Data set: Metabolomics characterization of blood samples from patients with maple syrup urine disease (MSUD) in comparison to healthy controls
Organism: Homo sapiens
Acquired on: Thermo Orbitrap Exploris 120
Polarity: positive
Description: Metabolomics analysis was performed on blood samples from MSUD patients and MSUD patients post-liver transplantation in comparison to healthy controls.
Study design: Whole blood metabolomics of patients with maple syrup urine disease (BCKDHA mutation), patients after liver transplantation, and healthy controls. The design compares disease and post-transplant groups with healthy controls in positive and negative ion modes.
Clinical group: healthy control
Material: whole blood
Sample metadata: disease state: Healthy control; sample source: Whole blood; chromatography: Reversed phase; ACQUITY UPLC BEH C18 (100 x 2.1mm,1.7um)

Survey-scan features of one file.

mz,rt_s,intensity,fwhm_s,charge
451.325,141,1.9e5,6,-
489.319,141,1.9e5,4,1
143.959,141,1.6e5,5,-
118.528,141,1.2e5,5,-
119.014,141,1.0e5,4,-
534.296,141,8.7e5,12,-
385.292,141,5.5e5,5,1
560.312,141,2.8e5,8,-
798.540,141,1.9e5,9,1
577.371,141,1.8e5,3,-
445.293,141,1.5e5,4,-
824.557,141,1.5e5,11,1
345.257,141,1.2e5,4,-
357.240,141,1.1e5,5,-
408.368,141,1.1e6,5,1
496.421,141,6.6e5,4,1
452.395,141,6.6e5,5,1
336.311,141,6.0e5,6,-
363.311,141,4.5e5,5,-
533.345,141,2.0e5,4,1
365.345,141,1.9e5,5,-
443.220,141,1.8e5,6,1
558.448,141,1.7e5,5,-
580.418,141,1.6e5,6,2
605.424,141,1.5e5,4,-
624.944,141,1.1e5,5,-
429.319,142,9.0e5,5,1
341.266,142,4.2e5,5,-
820.526,142,2.9e5,8,1
470.852,142,1.8e5,5,-
602.429,142,1.5e5,5,2
401.266,142,1.3e5,3,-
620.392,142,9.7e4,11,-
518.374,142,1.3e5,4,-
147.984,142,1.2e5,9,-
145.986,142,2.3e5,10,-
536.891,142,1.6e5,5,2
741.528,142,1.5e5,38,-
480.345,142,1.2e5,13,-
364.314,142,1.1e5,5,-
